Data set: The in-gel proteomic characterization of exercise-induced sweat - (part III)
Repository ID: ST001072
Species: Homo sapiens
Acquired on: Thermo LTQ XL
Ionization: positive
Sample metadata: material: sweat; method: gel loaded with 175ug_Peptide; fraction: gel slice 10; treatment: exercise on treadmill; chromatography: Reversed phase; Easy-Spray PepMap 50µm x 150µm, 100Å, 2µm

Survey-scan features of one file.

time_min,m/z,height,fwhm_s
28.68,425.031,3.8e3,154
28.68,356.059,3.6e3,129
28.68,475.013,3.1e3,28
28.71,458.261,2.2e3,42
28.75,600.336,2.6e3,101
28.80,682.849,2.0e3,87
28.86,738.079,9.4e3,58
28.86,527.045,2.3e3,19
28.86,541.114,1.5e3,20
28.89,633.287,4.2e3,43
28.89,708.122,4.1e3,45
28.94,400.985,3.9e3,217
28.94,619.056,1.8e3,10
28.97,371.108,2.3e3,6
29.02,387.192,3.1e3,21
29.05,795.100,5.4e3,102
29.05,376.900,3.8e3,232
29.05,537.040,2.2e3,23
29.10,559.022,5.3e3,27
29.10,401.985,2.4e3,14
29.19,875.400,6.0e3,32
29.19,858.104,5.3e3,55
29.19,387.054,3.6e3,263
29.19,410.039,3.5e3,60
29.21,561.019,7.5e3,37
29.21,700.326,3.2e3,10
29.21,383.974,2.1e3,13
29.21,469.059,2.0e3,10
29.25,631.092,6.0e3,155
29.27,440.973,1.8e3,40
29.29,356.070,8.1e3,46
29.29,356.059,3.5e3,12
29.33,1095.453,6.4e3,19
29.36,702.367,3.5e3,154
29.39,464.262,5.8e3,22
29.39,361.026,4.0e3,32
29.39,809.424,4.0e3,23
29.39,430.089,3.1e3,98
29.42,395.193,2.7e3,9
29.42,401.240,2.7e3,19
29.45,425.001,4.6e3,39
29.53,529.060,5.7e3,140
29.53,445.314,1.7e3,14
29.57,416.036,2.2e3,36
29.65,356.059,1.8e3,15
29.71,619.056,1.7e3,10
29.74,584.066,7.9e3,118
29.74,411.032,6.8e3,72
29.80,423.224,7.4e3,18
29.80,352.188,4.6e3,13
29.80,425.240,3.2e3,36
29.80,522.292,2.5e3,18
29.80,459.293,2.5e3,12
29.80,395.229,2.4e3,17
29.83,913.110,3.6e3,18
29.83,752.112,2.7e3,17
29.84,388.256,3.2e3,49
29.90,744.445,2.3e3,31
29.94,489.056,1.8e3,64
30.14,764.348,9.6e3,27
30.14,1347.685,9.4e3,27
30.14,776.319,9.4e3,27
30.14,1256.639,8.9e3,27
30.14,1139.560,8.7e3,27
30.14,771.342,8.5e3,27
30.14,457.230,8.3e3,27
30.14,761.339,8.1e3,27
30.14,1183.547,8.1e3,27
30.14,810.400,7.8e3,27
30.14,425.251,7.1e3,27
30.14,1513.684,6.5e3,27
30.14,412.183,6.4e3,27
30.14,771.389,6.1e3,27
30.14,779.327,5.8e3,54
30.14,442.230,5.4e3,36
30.14,763.861,5.4e3,36
30.14,397.209,5.3e3,111
30.14,387.244,5.3e3,27
30.14,685.389,5.1e3,104
30.14,426.235,5.0e3,36
30.14,539.319,4.7e3,27
30.14,354.178,4.2e3,54
30.14,468.245,3.8e3,99
30.14,783.801,3.3e3,36
30.14,787.309,3.1e3,63
30.29,682.109,7.0e3,118
30.29,565.260,3.7e3,64
30.44,915.125,4.3e3,84
30.59,617.351,6.4e3,54
30.89,736.028,3.6e3,63
30.89,410.039,3.0e3,139
31.04,720.056,4.7e3,77
31.04,503.107,3.8e3,160
31.19,627.299,8.8e3,63
31.19,661.341,7.6e3,72
31.19,772.338,7.6e3,54
31.19,409.293,7.4e3,54
31.19,997.483,7.4e3,45
31.19,782.442,6.2e3,45
31.19,498.256,4.8e3,108
31.19,762.999,3.0e3,63
31.34,725.053,9.1e3,63
31.34,443.214,7.9e3,45
31.34,433.230,6.8e3,36
31.34,529.262,6.7e3,81
31.34,383.229,5.5e3,36
31.34,399.188,5.3e3,27
31.34,528.230,5.2e3,36
31.34,409.172,5.2e3,63
31.34,642.346,5.1e3,45
31.34,367.066,4.3e3,105
31.34,727.048,3.4e3,45
31.49,706.106,8.4e3,63
31.79,836.434,4.7e3,46
31.79,473.091,3.2e3,88
32.40,1143.571,6.2e3,29
32.49,645.382,5.2e3,22
32.81,988.511,7.4e3,40
32.81,418.277,4.2e3,59
32.81,545.015,3.5e3,110
32.81,401.251,3.3e3,62
32.96,581.341,5.3e3,67
32.96,579.325,4.1e3,48
32.96,409.292,2.9e3,40
32.96,416.037,2.9e3,52
33.11,370.883,3.1e3,103
33.11,550.298,2.2e3,59
33.26,854.390,7.3e3,26
33.26,1521.744,2.8e3,54
33.54,564.314,2.9e3,78
33.60,415.037,7.4e3,321
33.60,357.067,4.6e3,290
33.79,1042.519,8.9e3,26
33.79,389.182,7.3e3,27
33.79,820.420,5.6e3,28
33.79,975.500,3.7e3,31
33.90,473.283,3.3e3,76
33.93,1175.581,4.3e3,23
33.99,485.272,5.8e3,25
33.99,367.173,2.4e3,55
33.99,530.210,2.3e3,29
34.03,911.521,6.0e3,14
34.03,369.152,2.4e3,26
34.08,922.483,3.0e3,38
34.08,1034.564,2.8e3,15
34.10,529.299,2.1e3,23
34.13,904.464,3.4e3,17
34.18,430.088,2.8e3,27
34.26,351.007,5.7e3,26
34.26,393.298,4.8e3,125
34.43,413.267,4.4e3,24
34.58,877.050,8.4e3,51
34.74,512.308,7.6e3,55
34.89,821.416,8.9e3,64
35.04,541.299,7.8e3,54
35.19,807.400,9.0e3,45
35.34,1018.434,9.6e3,27
35.34,351.007,5.6e3,82
35.49,390.235,5.6e3,139
35.64,1373.682,6.9e3,36
35.79,545.015,8.4e3,45
35.79,1145.570,6.5e3,36
36.10,452.978,3.1e3,201
36.10,358.979,2.8e3,84
36.25,357.067,4.0e3,183
36.40,985.631,6.9e3,37
36.55,646.319,4.3e3,84
36.86,553.964,3.1e3,168
36.86,431.261,2.1e3,47
37.02,449.938,2.6e3,140
37.18,376.990,3.1e3,131
37.33,393.298,5.2e3,157
37.33,589.283,3.1e3,57
37.49,1029.047,4.8e3,57
37.49,363.014,3.1e3,131
37.49,467.904,2.6e3,90
37.66,422.980,6.3e3,382
37.66,420.985,5.9e3,94
37.66,909.492,5.9e3,85
37.66,508.962,3.5e3,84
37.66,682.841,3.0e3,75
37.66,361.018,2.9e3,163
37.81,354.958,2.5e3,94
37.96,474.956,2.3e3,75
38.27,449.029,5.9e3,264
38.27,458.984,5.5e3,300
38.27,476.994,4.5e3,181
38.27,361.026,3.2e3,43
38.27,427.002,2.4e3,103
38.43,964.476,6.7e3,60
38.43,351.020,5.6e3,309
38.43,657.235,3.0e3,90
38.58,354.984,5.2e3,84
38.74,480.008,2.7e3,53
38.97,763.483,9.6e3,44
38.97,739.399,9.0e3,60
38.97,1202.695,8.3e3,63
38.97,626.424,5.3e3,160
39.27,1203.914,8.2e3,60
39.27,443.012,6.3e3,154
39.42,461.022,3.4e3,55
39.58,1002.512,4.3e3,73
39.74,389.182,6.6e3,347
39.89,393.298,3.9e3,55
40.19,383.193,7.6e3,45
40.19,354.984,6.4e3,91
40.19,376.900,4.7e3,215
40.19,763.861,3.4e3,96
40.63,833.895,9.1e3,46
40.63,376.194,8.5e3,46
40.63,563.294,8.4e3,28
40.63,489.278,8.0e3,37
40.63,473.214,7.9e3,37
40.63,596.799,7.1e3,64
40.63,881.427,7.1e3,28
40.63,559.236,6.9e3,28
40.63,497.759,6.1e3,55
40.63,360.159,5.9e3,37
40.63,627.427,5.5e3,120
40.63,1204.246,5.1e3,263
40.63,380.193,3.6e3,82
40.95,831.691,3.9e3,55
41.10,420.984,3.0e3,159
41.26,357.067,4.2e3,267
41.26,909.494,4.1e3,92
41.56,393.298,5.8e3,74
41.86,708.387,4.0e3,66
42.01,878.917,9.2e3,38
42.01,359.171,5.0e3,65
42.01,1335.693,4.8e3,75
42.01,657.891,4.5e3,84
42.01,1182.592,3.6e3,84
42.17,1437.713,3.3e3,76
42.17,486.348,2.6e3,57
42.34,1203.909,3.2e3,102
42.34,1521.755,2.7e3,76
42.49,1545.883,2.2e3,47
42.65,437.215,3.8e3,112
42.80,515.282,6.7e3,57
42.80,370.883,2.7e3,209
42.96,1000.534,4.0e3,54
43.12,354.984,2.9e3,130
43.87,1291.180,5.4e3,60
44.02,367.993,3.1e3,69
44.02,1237.623,2.2e3,60
44.33,1211.134,7.5e3,32
44.42,397.208,2.9e3,60
44.71,1171.936,8.1e3,38
44.71,1172.269,7.7e3,57
44.71,901.866,4.8e3,47
44.71,1130.833,4.7e3,79
45.03,1205.373,9.0e3,38
45.03,984.544,8.4e3,38
45.18,496.350,7.4e3,48
45.18,1205.623,6.0e3,38
45.18,1074.588,5.6e3,57
45.18,356.070,5.2e3,116
45.18,361.026,2.9e3,218
45.95,937.493,9.3e3,113
46.12,1104.175,9.0e3,56
46.12,1129.585,9.0e3,56
46.27,715.937,9.2e3,76
46.27,459.191,8.6e3,57
46.43,670.450,8.9e3,47
46.43,375.203,8.5e3,76
46.43,1006.539,7.1e3,85
46.59,1145.839,7.7e3,113
46.59,1155.586,5.8e3,200
46.90,1063.317,8.3e3,76
46.90,858.437,8.2e3,66
47.06,1176.600,8.4e3,104
47.06,1136.341,8.1e3,94
47.06,1121.379,6.9e3,47
47.22,1334.667,7.6e3,133
47.22,1002.538,7.0e3,57
47.37,1275.679,6.9e3,124
47.37,1122.780,6.7e3,47
47.54,1196.388,8.3e3,133
47.54,707.384,8.1e3,86
47.54,1100.331,5.3e3,95
47.69,1243.147,9.3e3,86
47.69,1117.115,9.2e3,105
47.69,1090.366,5.5e3,66
47.85,858.687,8.0e3,57
47.85,1264.659,6.7e3,57
47.85,1549.731,5.6e3,162
47.85,1224.642,5.3e3,66
48.01,714.459,6.9e3,105
48.01,705.284,5.8e3,86
48.16,1070.316,8.9e3,76
48.16,1409.700,6.7e3,104
48.16,1063.817,5.9e3,96
48.16,1156.086,5.2e3,47
48.16,1146.093,4.9e3,96
48.32,1694.890,7.2e3,86
48.32,1038.305,6.6e3,86
48.32,670.450,6.0e3,86
48.32,1135.337,5.7e3,47
48.48,928.488,8.9e3,58
48.48,1138.568,8.9e3,124
48.48,1332.198,7.3e3,57
48.64,360.029,5.4e3,125
48.64,486.347,4.2e3,48
48.80,1124.384,7.0e3,67
48.80,1124.785,6.9e3,67
48.80,1389.221,5.6e3,77
48.96,1141.096,8.5e3,67
48.96,1107.977,4.6e3,77
49.45,1244.147,5.4e3,119
49.45,871.433,3.0e3,90
49.76,400.985,4.1e3,386
50.08,1115.582,4.6e3,133
50.87,1116.582,8.8e3,29
50.87,370.883,2.6e3,125
51.03,1118.382,2.4e3,32
51.14,1250.406,2.8e3,44
51.18,429.089,8.2e3,339
51.18,461.251,8.2e3,14
51.18,413.267,3.4e3,90
51.18,1390.478,2.2e3,29
51.24,421.259,4.1e3,12
51.26,445.256,3.2e3,18
51.36,1115.782,4.9e3,37
51.40,419.995,2.4e3,72
51.44,365.194,2.1e3,27
51.47,1391.228,4.9e3,16
51.47,367.993,1.9e3,63
51.58,366.140,2.5e3,55
51.58,402.965,1.9e3,22
51.65,443.241,3.3e3,11
51.69,421.259,4.2e3,20
51.69,385.238,2.2e3,21
51.72,437.215,5.8e3,35
51.72,1009.548,5.2e3,46
51.72,836.997,4.4e3,32
51.72,845.449,3.8e3,20
51.72,1113.985,3.5e3,22
51.72,590.326,3.5e3,53
51.72,927.988,3.4e3,20
51.72,1143.848,3.3e3,24
51.72,1144.913,3.3e3,58
51.72,836.497,2.3e3,34
51.78,1144.247,4.2e3,23
51.78,1159.049,2.8e3,17
51.80,927.822,4.3e3,31
51.80,489.056,2.7e3,29
51.86,1145.032,4.0e3,14
51.86,1111.336,3.5e3,25
51.86,1202.696,3.4e3,27
51.91,361.026,3.9e3,121
51.91,1109.980,3.8e3,36
51.91,1144.581,3.7e3,23
51.91,367.993,2.2e3,29
51.95,666.286,2.4e3,21
52.16,1521.960,2.7e3,12
52.23,737.370,3.5e3,42
52.23,1118.581,2.9e3,14
52.25,398.193,3.3e3,31
52.25,566.283,2.7e3,35
52.25,370.883,1.9e3,12
52.27,356.070,8.3e3,117
52.27,418.113,6.5e3,21
52.27,366.140,2.7e3,20
52.27,428.107,2.3e3,11
52.29,409.220,3.1e3,34
52.29,1314.775,2.1e3,22
52.33,527.210,3.5e3,14
52.41,780.456,2.7e3,24
52.55,413.267,3.7e3,48
52.55,1521.982,2.7e3,19
52.58,1009.046,5.4e3,16
52.58,779.954,4.0e3,13
52.62,1116.583,7.6e3,27
52.62,357.067,3.8e3,20
52.62,367.993,2.6e3,20
52.79,403.248,4.5e3,19
52.83,1116.182,9.2e3,25
52.83,369.243,4.7e3,6
52.83,443.241,2.7e3,7
52.83,682.852,2.6e3,20
52.83,479.157,2.4e3,14
52.85,1113.584,9.4e3,8
52.85,1116.383,8.3e3,10
52.85,1008.546,3.8e3,30
52.85,385.238,3.7e3,8
52.85,1046.569,2.5e3,11
52.85,387.254,2.4e3,16
52.89,1115.781,5.9e3,24
52.89,461.251,4.8e3,28
52.89,1202.695,3.0e3,21
52.92,441.210,7.2e3,17
52.92,1110.587,2.9e3,15
52.92,666.284,2.6e3,23
52.92,418.113,2.5e3,14
52.95,1112.583,8.1e3,69
52.96,1143.095,6.9e3,11
52.96,1116.783,6.1e3,33
53.02,1142.849,2.4e3,21
53.04,1177.587,4.2e3,40
53.04,1521.959,2.6e3,15
